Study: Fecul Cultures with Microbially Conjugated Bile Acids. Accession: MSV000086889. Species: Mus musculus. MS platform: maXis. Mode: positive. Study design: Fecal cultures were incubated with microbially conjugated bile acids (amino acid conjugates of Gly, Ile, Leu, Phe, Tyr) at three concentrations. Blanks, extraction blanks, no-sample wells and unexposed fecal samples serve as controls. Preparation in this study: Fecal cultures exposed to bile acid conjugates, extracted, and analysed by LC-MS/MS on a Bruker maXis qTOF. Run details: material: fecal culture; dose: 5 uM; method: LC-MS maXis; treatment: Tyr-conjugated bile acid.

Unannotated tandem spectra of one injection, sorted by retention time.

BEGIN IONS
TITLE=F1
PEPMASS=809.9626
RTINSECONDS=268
132.0986 38
155.0875 56
197.1286 40
213.1187 37
215.1030 44
228.1300 37
229.1576 119
230.1531 48
242.1587 48
244.1386 41
246.1427 36
263.1367 64
280.1465 36
342.1752 40
360.1913 999
361.1937 258
366.1379 41
371.2058 54
424.2412 40
437.1876 37
459.2617 81
460.2715 41
551.3008 78
589.0438 36
624.3510 40
797.0551 38
798.3166 36
809.9666 44
END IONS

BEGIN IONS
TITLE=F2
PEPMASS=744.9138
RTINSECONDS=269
101.0710 24
169.1298 71
183.1473 25
215.0951 23
229.1529 999
230.1555 72
231.1530 28
254.1461 24
338.1360 115
339.1352 23
340.1362 23
367.2275 41
409.2054 135
437.1987 390
438.2139 80
439.2164 31
441.3001 32
522.2967 48
523.2900 27
530.2945 43
550.2825 160
551.2873 47
607.3117 95
608.3245 28
625.3625 32
686.3979 52
687.4116 52
742.4522 27
END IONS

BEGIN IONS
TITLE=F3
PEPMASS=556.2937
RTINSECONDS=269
120.0784 69
121.0804 80
127.0923 42
136.0740 89
166.0479 42
170.0587 46
173.1260 999
174.1395 50
184.0955 45
201.1204 833
202.1287 84
217.1321 53
223.1557 44
229.1527 270
230.1549 59
235.1391 115
244.1615 62
255.1666 50
264.1349 47
286.1701 59
300.1896 350
379.1782 47
383.2291 255
399.2026 61
405.2166 103
490.7453 42
542.2731 44
552.2934 42
END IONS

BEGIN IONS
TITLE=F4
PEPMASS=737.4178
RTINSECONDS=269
86.0925 38
155.0982 37
180.1022 51
184.1468 37
187.1479 54
215.1381 119
217.1153 48
217.1541 35
229.1524 999
230.1528 177
244.1388 42
263.1290 64
279.1292 191
330.1640 109
344.2437 31
358.2038 48
375.1800 31
433.2045 46
439.2942 72
553.3800 38
554.3380 37
558.2296 36
574.3739 37
578.2791 30
607.7789 47
656.3965 33
710.3709 33
735.4092 45
END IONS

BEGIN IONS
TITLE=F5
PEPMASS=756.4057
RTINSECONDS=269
187.1087 59
200.1373 48
219.1281 54
229.1516 999
230.1550 180
263.1358 65
302.1430 76
338.1353 79
339.1341 47
349.1239 49
360.1886 135
361.1919 54
361.2126 59
371.1933 49
409.2050 155
437.2044 344
438.1989 129
439.2142 46
441.1709 49
458.2642 49
526.8141 102
530.3102 59
550.2807 112
551.2944 94
683.3923 53
686.4052 54
686.4417 47
756.4047 134
END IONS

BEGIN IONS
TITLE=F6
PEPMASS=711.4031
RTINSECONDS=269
159.1098 71
169.0994 39
199.1111 64
227.1038 95
229.1136 48
229.1538 48
231.1720 67
245.1223 39
295.1404 48
324.1575 50
326.1613 86
342.1819 70
344.1801 999
345.1801 203
392.1924 111
397.2377 96
468.3134 60
475.7856 48
491.2643 73
496.3032 194
497.3488 66
508.3040 63
543.3214 52
583.3271 170
584.3279 56
639.3421 43
640.3700 192
641.3823 48
END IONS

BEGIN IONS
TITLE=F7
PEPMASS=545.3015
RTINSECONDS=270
136.0734 73
155.0777 116
173.1260 600
174.1273 48
201.1209 875
202.1238 97
217.1317 99
229.1521 999
230.1550 124
231.1568 36
235.1417 101
245.1254 210
255.1653 55
261.1208 69
263.1400 64
286.1737 246
300.1892 660
301.1918 114
337.2195 39
383.2257 989
384.2285 216
399.1997 162
408.1865 73
435.2594 35
463.2502 104
530.2975 76
531.2937 36
532.3093 39
END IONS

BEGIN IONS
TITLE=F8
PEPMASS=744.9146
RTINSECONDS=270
169.1314 111
197.1299 51
229.1519 999
230.1553 184
231.1538 31
310.2131 33
311.2183 24
338.1313 116
367.2259 38
391.1936 27
409.2056 217
410.2094 37
437.2007 603
438.2029 150
522.2897 39
523.2921 32
526.8058 24
527.3171 24
530.2948 61
550.2816 282
551.2912 79
552.2982 28
607.3060 131
608.3160 73
624.8741 36
686.3907 51
687.3941 29
744.9036 25
END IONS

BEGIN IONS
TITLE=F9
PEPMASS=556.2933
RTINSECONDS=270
120.0819 150
128.0874 62
136.0751 193
155.0839 60
167.0782 53
169.1301 61
173.1274 999
174.1260 95
200.1419 77
201.1225 765
202.1252 186
217.1286 128
229.1524 296
235.1459 225
256.1281 60
261.1181 60
263.1384 112
300.1862 197
301.1917 117
365.2279 71
374.2083 58
383.2305 380
384.2208 60
406.2237 91
427.2343 61
430.2071 72
469.2676 56
556.2888 108
END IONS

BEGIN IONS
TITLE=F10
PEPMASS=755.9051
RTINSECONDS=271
110.0571 37
169.1297 50
170.1335 43
197.1255 41
229.1536 999
230.1575 146
302.1467 57
310.2130 61
314.1715 37
338.1312 104
360.1873 97
361.1856 68
371.1874 38
383.2275 57
409.2057 139
437.2002 444
438.2044 107
486.5582 42
526.8185 46
530.2918 67
550.2895 186
551.2983 94
607.2991 105
624.8878 42
686.3996 95
730.1149 38
745.4165 43
755.9041 183
END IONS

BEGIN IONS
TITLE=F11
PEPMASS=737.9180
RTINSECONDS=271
86.0970 31
153.1068 15
187.1037 22
187.1380 36
211.1362 24
215.1385 102
227.1042 21
229.1514 999
230.1586 133
231.1666 23
244.1246 21
245.1094 34
251.1485 17
304.1260 17
312.1506 21
316.1365 16
330.1613 53
344.1823 16
385.1924 31
401.2452 38
430.2477 27
436.9859 19
439.2946 24
558.2773 36
567.2986 20
659.7020 18
673.3466 18
694.2883 16
END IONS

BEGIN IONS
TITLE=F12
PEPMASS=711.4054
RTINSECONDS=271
132.0971 58
183.1500 78
187.1038 64
188.1119 66
226.1178 51
227.0987 111
231.1713 201
242.1490 58
296.2053 63
318.2042 53
323.1761 92
344.1823 999
345.1840 212
392.1958 184
395.2169 51
397.2449 80
410.2062 114
472.2423 57
481.2818 51
491.2518 55
492.2603 51
496.3136 238
508.3137 111
583.3179 66
589.8190 77
639.3561 90
640.3652 550
641.3727 80
END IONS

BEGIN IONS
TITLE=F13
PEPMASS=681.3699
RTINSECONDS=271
116.0719 54
129.1055 49
180.0929 59
181.0811 52
183.1411 85
197.1166 73
213.1246 56
217.0812 174
227.0939 60
229.1523 999
230.1106 91
230.1558 194
231.1703 55
231.9240 49
249.1660 51
253.0689 59
261.0003 49
303.6965 65
325.1511 63
337.1640 54
342.2588 69
360.1950 96
381.2044 55
382.1955 49
399.1763 59
518.2979 53
541.2303 51
645.2238 53
END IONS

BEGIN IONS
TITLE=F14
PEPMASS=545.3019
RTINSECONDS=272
127.0845 53
136.0740 133
155.0804 125
156.0801 50
173.1259 536
174.1303 39
201.1213 866
202.1221 97
217.1333 146
229.1535 999
230.1561 134
235.1426 107
245.1267 217
255.1642 55
263.1341 68
286.1746 191
287.1787 54
300.1890 355
301.1938 127
365.2056 42
383.2271 751
384.2289 169
397.2439 65
399.2018 167
408.1884 43
436.2548 42
463.2490 54
530.3015 92
END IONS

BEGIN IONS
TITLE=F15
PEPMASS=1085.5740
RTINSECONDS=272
126.0543 405
133.0408 297
134.1066 338
189.0876 353
215.1502 440
245.1113 312
275.0495 379
352.1908 436
383.2379 953
409.1686 482
427.2562 559
452.2352 297
453.2010 471
531.2372 292
627.3511 932
790.4576 318
889.4911 318
905.4610 420
906.4433 353
920.0128 312
921.4543 374
1050.9104 292
1064.7985 292
1071.6747 323
1074.4730 364
1084.0176 389
1085.5750 999
END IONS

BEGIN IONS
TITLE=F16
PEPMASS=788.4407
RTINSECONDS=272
166.0589 48
183.1521 68
187.1407 103
188.1474 50
189.0871 58
215.0979 38
215.1321 119
216.1373 57
229.1538 999
230.1012 44
230.1535 90
262.1299 44
271.1519 54
316.1854 90
362.1826 51
429.2068 36
431.2052 82
432.2494 36
444.2360 38
534.2635 47
545.1706 44
630.8696 38
640.3574 42
659.3223 37
672.8647 37
689.4460 48
693.8324 48
788.4319 115
END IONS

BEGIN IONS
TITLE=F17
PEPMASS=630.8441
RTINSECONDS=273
183.1449 12
187.1044 217
188.1064 20
215.0986 111
227.1712 12
229.1514 999
230.1552 133
231.1564 16
251.1469 12
342.2321 10
344.1476 16
439.2888 10
461.2792 14
479.2513 15
574.3611 15
608.2986 24
630.8470 16
END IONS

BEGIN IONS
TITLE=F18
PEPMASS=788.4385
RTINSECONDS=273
187.1438 165
200.1395 41
211.1384 46
215.1386 242
216.1408 26
229.1542 999
230.1555 238
232.1014 23
244.1304 24
245.1159 33
270.1819 28
298.1522 25
308.1982 23
316.1481 40
316.1809 43
330.1629 31
333.1328 26
413.1982 30
431.2164 38
439.2868 60
440.2834 28
502.2972 38
512.2711 29
530.2868 56
531.3077 30
659.3043 29
689.4468 35
788.4450 142
END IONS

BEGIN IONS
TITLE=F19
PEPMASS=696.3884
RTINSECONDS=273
181.0948 25
183.1148 26
197.1282 32
200.1384 423
201.1378 65
204.1362 22
227.0990 24
228.1335 163
229.1522 40
245.1118 999
246.1144 131
296.1935 29
308.2048 28
314.1842 60
315.1828 21
325.1835 36
342.1812 71
394.2161 27
427.2651 45
455.2598 70
456.2657 22
465.2510 24
472.2899 29
583.3232 333
584.3277 94
585.3207 32
638.3510 50
682.3769 23
END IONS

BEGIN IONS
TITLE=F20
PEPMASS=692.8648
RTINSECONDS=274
120.0778 26
148.0613 41
169.1319 19
199.1071 19
200.1373 252
228.1316 125
229.1546 35
245.1118 999
246.1124 106
267.1468 55
295.1471 36
296.1929 18
308.1931 19
342.1786 73
343.1826 29
394.2127 38
427.2709 26
455.2631 70
456.2759 19
465.2499 24
467.2657 19
472.2950 30
486.2691 22
555.3312 24
583.3243 217
584.3189 39
638.3412 22
682.3812 19
END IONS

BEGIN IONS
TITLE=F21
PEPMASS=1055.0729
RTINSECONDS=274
228.1296 37
245.1116 999
246.1149 148
322.1354 62
373.1703 91
374.1757 79
455.2571 35
486.2538 55
583.3173 67
584.3187 40
647.2979 80
648.3131 37
764.4528 39
827.4276 400
828.4326 190
829.4390 53
830.4461 32
904.4609 41
904.5168 32
906.4186 34
928.4992 32
1032.5972 29
1043.5890 49
1044.0896 52
1044.5903 29
1052.5516 62
1053.5433 44
1055.0820 136
END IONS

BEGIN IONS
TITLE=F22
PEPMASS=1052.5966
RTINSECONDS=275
245.1115 999
246.1136 35
263.1387 24
308.1841 20
373.1721 30
389.2516 19
453.2162 28
486.2499 31
583.3167 49
647.3074 61
648.3113 26
765.4331 19
827.4294 340
828.4305 173
829.4244 52
865.4709 44
865.5583 20
904.4623 31
905.4496 28
906.4348 30
927.4890 51
969.5522 31
1012.9517 22
1026.5242 25
1037.4357 23
1043.5818 42
1044.0702 68
1044.5796 43
END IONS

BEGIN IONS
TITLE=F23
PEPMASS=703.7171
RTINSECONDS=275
148.0251 36
175.1058 41
183.1146 65
199.1382 49
200.1360 566
201.1399 123
215.1391 39
227.1022 41
228.1336 261
229.1260 49
229.1497 102
244.1318 40
245.1099 999
246.1135 185
306.1439 105
314.1830 47
342.1840 92
427.2700 47
456.2655 44
472.2868 36
549.2623 37
583.3242 151
584.3309 45
622.8511 37
631.3062 64
632.3010 41
638.3578 52
682.3893 45
END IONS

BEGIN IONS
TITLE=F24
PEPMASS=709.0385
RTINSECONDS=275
147.0779 53
148.0608 90
155.1147 66
171.1445 106
172.1535 44
175.1061 69
183.1098 82
200.1386 999
201.1174 48
201.1346 63
211.1042 42
228.1333 570
245.1127 280
246.1146 63
295.1302 57
305.1843 40
306.1485 52
325.1927 48
370.2526 42
583.3222 57
584.3244 66
598.7800 44
631.3083 81
633.0142 62
633.6802 69
638.3708 45
640.3607 49
663.3887 40
END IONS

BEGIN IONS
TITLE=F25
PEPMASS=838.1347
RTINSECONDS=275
86.0941 73
229.1491 36
245.1107 999
246.1158 232
342.1837 46
343.1859 41
355.1631 43
409.2646 40
453.2422 56
455.2654 36
475.2177 60
583.3179 279
584.2844 43
584.3256 80
585.3086 36
624.3553 124
624.3897 91
625.3730 65
635.3425 49
636.3392 35
638.3411 96
640.3688 71
653.3591 265
654.3680 82
655.3661 35
662.3719 36
827.4322 129
828.4124 91
END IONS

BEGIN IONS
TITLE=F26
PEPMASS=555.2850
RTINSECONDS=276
120.0790 999
121.0818 59
169.0950 64
217.1324 111
219.1479 344
220.1497 34
223.1050 610
224.1093 64
227.1001 210
228.1046 48
244.1249 34
245.1268 223
246.1328 34
247.1399 217
248.1441 61
288.1691 60
298.1749 60
316.1584 85
318.1762 75
326.1663 258
327.1742 34
374.1667 44
445.2473 38
471.2181 157
473.2363 69
534.3058 33
542.2715 37
548.2668 45
END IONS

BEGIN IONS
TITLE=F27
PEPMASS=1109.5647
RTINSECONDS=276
227.1016 26
245.1146 30
247.1423 34
318.1860 43
326.1694 73
415.2294 38
471.2263 80
548.2720 510
549.2755 158
550.2718 57
562.3069 127
563.2986 26
570.2876 38
571.2950 49
695.3530 30
717.3584 34
788.3986 58
790.4057 27
792.3911 491
793.3923 229
794.3978 74
863.4254 141
864.4383 66
887.4609 180
888.4649 96
1034.5354 76
1035.5490 36
1109.5734 999
END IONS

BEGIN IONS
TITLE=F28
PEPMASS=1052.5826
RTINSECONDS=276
245.1113 999
246.1134 207
322.1449 89
344.1727 49
373.1661 32
394.2063 31
453.2024 34
465.2534 44
486.2420 31
583.3156 102
584.3242 71
588.2966 279
589.2958 72
647.3065 62
659.3334 56
660.3395 31
709.3533 65
827.4237 409
828.4253 248
829.4294 45
865.4742 63
905.4457 47
926.4897 83
963.9083 33
969.5314 42
1043.5823 62
1044.0878 76
1045.0999 54
END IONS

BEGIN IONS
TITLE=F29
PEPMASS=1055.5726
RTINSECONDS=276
245.1109 454
246.1133 84
322.1402 73
324.1363 27
344.1799 48
373.1741 58
421.2116 44
465.2484 44
583.3295 51
588.2990 201
589.3053 88
647.3024 47
659.3322 42
709.3689 52
710.3718 38
827.4296 195
828.4259 73
829.4328 29
865.4847 28
905.4484 80
919.9822 27
926.4940 28
927.5085 26
969.5335 37
1044.0740 48
1052.5432 999
1053.5435 791
1055.5623 110
END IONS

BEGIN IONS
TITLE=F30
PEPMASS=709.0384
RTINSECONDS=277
102.0763 55
118.0847 58
152.0515 43
197.1230 45
200.1357 999
201.1319 104
211.1125 58
227.0999 44
228.1296 216
244.1250 71
245.1128 162
246.1093 39
271.1226 40
325.1931 57
329.2045 38
342.1743 53
360.1608 43
378.2376 41
383.1642 42
387.2474 43
392.1776 49
403.2060 45
471.2916 47
525.2612 53
632.9843 58
633.3397 101
688.1296 41
707.3332 47
END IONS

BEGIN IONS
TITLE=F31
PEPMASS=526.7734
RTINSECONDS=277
120.0779 580
121.0807 75
169.0960 82
187.1405 82
199.1063 481
217.1271 208
218.1346 112
227.0981 750
228.1006 103
229.1152 277
229.1497 218
245.1200 244
247.1302 152
263.1350 74
267.1438 630
268.1501 156
295.1403 748
296.1484 87
326.1660 166
344.1779 999
345.1825 246
374.1754 92
387.2362 112
392.1892 112
394.2077 417
395.2130 113
465.2470 220
466.2465 73
END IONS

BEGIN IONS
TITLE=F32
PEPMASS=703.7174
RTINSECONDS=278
85.0268 60
118.0797 65
200.1376 439
201.1366 81
203.0977 58
228.1332 188
228.1795 57
229.1271 67
229.1531 62
238.0182 60
245.1100 999
246.1114 88
278.0944 53
284.1460 54
296.2036 69
325.1834 103
342.1716 65
375.1255 56
385.1836 84
399.1808 79
414.2216 54
425.1852 54
455.2583 124
491.7213 58
500.2686 59
535.2905 67
583.3296 76
638.3551 115
END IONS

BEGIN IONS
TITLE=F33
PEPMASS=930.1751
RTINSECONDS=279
132.0056 70
147.0826 61
215.1361 999
229.1556 80
231.0885 53
244.1298 126
253.1320 67
357.2145 63
358.1948 86
395.2722 100
417.7369 53
423.2739 65
449.2263 67
463.2642 62
481.2088 59
520.2859 57
583.3062 102
584.3167 53
603.3504 55
630.3591 55
638.3496 76
653.3444 63
707.3618 118
752.8984 70
852.4744 112
853.4506 118
854.5098 76
877.0887 74
END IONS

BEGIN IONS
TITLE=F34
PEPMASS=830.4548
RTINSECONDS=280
129.0998 88
175.1063 561
200.1390 528
201.1395 90
227.0958 146
228.1331 851
229.1422 102
258.1409 82
322.1415 999
323.1413 116
326.1724 165
342.1765 91
395.2554 84
421.2108 300
455.2625 139
467.2804 110
473.2049 103
528.2649 110
580.8398 97
581.3389 104
583.3215 606
584.3206 212
615.3232 89
630.3713 104
630.8663 89
647.3038 383
648.3033 105
725.4290 92
END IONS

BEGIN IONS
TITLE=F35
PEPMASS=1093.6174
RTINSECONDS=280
227.0918 63
344.1801 999
345.1840 166
412.1902 66
472.2332 140
585.3083 60
591.2994 47
926.4991 405
927.5071 412
928.4987 51
1093.6293 142
END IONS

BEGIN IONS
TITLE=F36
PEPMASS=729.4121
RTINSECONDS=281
116.0715 68
171.1465 77
197.1247 136
199.0971 62
200.1378 387
226.1111 89
227.1027 259
228.1319 360
229.1582 105
340.1718 91
342.1782 64
344.1786 999
345.1840 198
350.2094 67
366.1861 60
396.2625 94
417.7542 65
455.2591 208
464.2658 83
517.3006 60
541.3198 58
583.3151 189
584.3196 124
625.8217 56
638.3583 82
653.3483 65
653.3934 67
694.7394 58
END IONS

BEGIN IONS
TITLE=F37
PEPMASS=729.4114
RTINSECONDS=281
86.0903 57
155.1142 40
183.1094 59
199.1054 68
200.1377 576
201.1499 54
227.0994 239
228.1328 260
229.1440 62
247.1292 38
325.1781 78
326.1702 84
342.1797 135
343.1894 39
344.1774 999
345.1831 212
367.2718 38
395.2670 45
396.2924 41
405.2144 41
455.2647 158
472.2386 53
472.2919 69
486.2732 49
487.2683 39
583.3224 337
584.3259 74
585.3275 46
END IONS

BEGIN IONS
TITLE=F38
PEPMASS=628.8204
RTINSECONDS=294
120.0785 999
121.0828 152
169.0955 97
217.1296 122
223.1050 992
224.1143 136
227.1005 208
229.1500 58
247.1519 62
251.1184 58
267.1470 181
268.1574 70
295.1424 278
296.1577 59
298.1735 65
319.1747 59
326.1681 334
327.1673 99
394.2057 311
427.2357 64
468.7292 49
471.2151 123
473.2415 51
548.2693 194
549.2789 55
563.3111 67
570.2834 57
571.2897 60
END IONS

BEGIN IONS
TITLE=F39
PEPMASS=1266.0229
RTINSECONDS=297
223.0930 46
245.1089 999
246.1143 130
280.1991 57
369.2162 50
373.1725 105
417.1420 56
463.2545 47
583.3259 99
827.4229 227
828.4234 72
927.4938 47
1005.5330 46
1032.6709 51
1209.1387 46
1262.8975 51
1266.0115 77
END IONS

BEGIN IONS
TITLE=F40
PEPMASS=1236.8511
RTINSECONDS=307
353.2444 52
354.2471 12
371.2563 20
389.2652 125
390.2679 28
407.2771 30
424.3024 999
425.3064 270
426.3104 42
429.2589 29
795.5328 11
813.5505 309
814.5532 170
815.5579 50
830.5774 300
831.5822 154
832.5854 45
835.5330 85
END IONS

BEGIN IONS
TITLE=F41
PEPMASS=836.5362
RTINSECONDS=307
335.2369 11
353.2466 34
354.2505 33
355.2501 13
371.2585 19
372.2608 11
389.2686 31
390.2696 18
424.3055 13
429.2611 999
430.2643 275
431.2672 48
447.2715 262
448.2751 64
449.2730 11
470.2872 11
836.5444 48
END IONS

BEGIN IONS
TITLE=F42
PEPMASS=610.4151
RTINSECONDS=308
95.0842 13
227.1397 20
235.1452 21
245.1512 79
246.1571 19
253.1538 28
254.1579 15
259.1669 13
271.1665 116
272.1678 26
285.1826 24
297.1834 33
311.1973 21
317.2248 54
318.2260 16
325.2470 13
335.2336 261
336.2359 46
353.2440 999
354.2450 287
355.2500 36
371.2535 405
372.2596 122
373.2585 16
389.2645 567
390.2695 156
391.2704 25
407.2697 16
END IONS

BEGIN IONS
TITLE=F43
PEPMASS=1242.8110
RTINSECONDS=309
353.2439 21
354.2449 26
371.2512 18
389.2682 45
390.2667 38
391.2701 30
407.2793 24
424.3037 324
425.3068 295
426.3110 85
427.3170 24
429.2587 507
430.2606 123
447.2682 122
448.2753 37
813.5439 44
814.5546 88
815.5558 75
816.5580 21
830.5756 26
831.5763 50
832.5785 57
833.5191 22
833.5978 21
835.5304 999
836.5347 554
837.5347 188
838.5427 19
END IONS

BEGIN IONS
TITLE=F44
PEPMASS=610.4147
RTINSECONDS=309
99.0458 18
189.1131 28
204.1210 32
207.0622 22
211.0925 15
211.1508 20
227.1730 15
245.1501 95
253.1638 15
271.1688 197
285.1844 16
293.1879 21
297.1810 44
317.2227 90
318.2283 16
335.2365 293
336.2342 67
337.2293 15
353.2434 999
354.2476 198
355.2475 58
371.2551 528
372.2581 158
389.2640 547
390.2676 112
391.2751 31
407.2743 75
489.2207 15
END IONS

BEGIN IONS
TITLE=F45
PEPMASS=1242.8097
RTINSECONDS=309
353.2462 22
354.2477 32
389.2674 36
390.2668 51
407.2755 20
408.2811 35
424.3036 269
425.3065 184
426.3084 82
427.3081 13
429.2582 634
430.2634 148
431.2718 17
447.2689 116
448.2729 25
470.2832 18
813.5393 14
814.5506 48
815.5577 61
816.5591 28
830.5752 23
831.5781 54
832.5829 59
833.5759 41
835.5291 999
836.5341 532
837.5403 126
838.5433 48
END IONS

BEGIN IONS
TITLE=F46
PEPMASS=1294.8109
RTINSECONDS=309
424.3022 96
425.3137 33
429.2582 95
430.2672 23
447.2733 20
482.2651 46
483.2527 15
484.2745 20
487.2219 33
813.5710 31
814.5558 46
815.5543 15
830.5798 84
831.5781 73
832.5840 29
833.5606 10
835.5379 999
836.5403 566
837.5484 143
838.5457 26
888.5370 111
889.5380 66
890.5340 39
891.5467 19
893.4951 83
894.4959 13
END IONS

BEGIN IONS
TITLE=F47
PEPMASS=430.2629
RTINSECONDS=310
93.0692 159
124.0866 107
130.0805 107
171.1233 118
175.1164 110
185.1322 132
193.1188 134
218.0853 109
237.1613 132
253.1595 244
261.1556 159
270.1893 118
272.1667 136
278.0964 141
279.2109 132
283.0429 132
311.2059 110
335.2450 206
336.2372 141
353.2346 152
354.2369 105
430.2626 999
END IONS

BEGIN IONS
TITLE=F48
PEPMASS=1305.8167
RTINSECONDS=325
111.0464 31
113.0487 28
431.2823 129
433.2470 28
487.2624 33
489.2340 606
490.2337 180
491.2307 251
839.5613 522
840.4634 25
840.5634 705
841.5624 212
842.5634 119
861.5411 46
862.5397 51
894.5580 43
895.5561 82
896.5582 32
897.3946 25
897.5227 999
898.5190 665
899.5270 502
900.5222 159
901.5543 39
1104.9381 26
1197.1248 30
1243.5215 32
END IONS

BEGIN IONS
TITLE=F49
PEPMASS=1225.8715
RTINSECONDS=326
355.2612 120
356.2635 35
373.2717 481
374.2756 126
375.2770 14
391.2824 61
392.2851 16
781.5612 26
782.5629 14
799.5717 117
800.5750 66
801.5783 19
817.5822 999
818.5856 541
819.5877 146
820.5945 22
END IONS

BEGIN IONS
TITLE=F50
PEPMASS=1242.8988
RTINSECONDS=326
355.2600 41
373.2698 118
374.2722 35
391.2800 27
426.3172 819
427.3202 212
428.3243 27
431.2724 29
799.5656 39
800.5708 21
817.5771 999
818.5793 541
819.5834 136
820.5828 21
834.6049 518
835.6091 291
836.6122 89
837.6103 15
839.5580 85
840.5682 11
END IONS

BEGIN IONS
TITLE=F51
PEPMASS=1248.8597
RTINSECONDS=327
355.2590 24
356.2642 22
373.2713 79
374.2750 69
391.2802 20
426.3191 229
427.3239 221
428.3251 87
431.2751 376
432.2787 94
433.2830 15
449.2849 19
817.5811 127
818.5859 298
819.5866 261
820.5881 96
821.5895 15
834.6048 51
835.6093 119
836.6128 118
837.6185 63
838.6188 16
839.5612 999
840.5658 568
841.5676 175
842.5744 41
855.5348 31
856.5312 22
END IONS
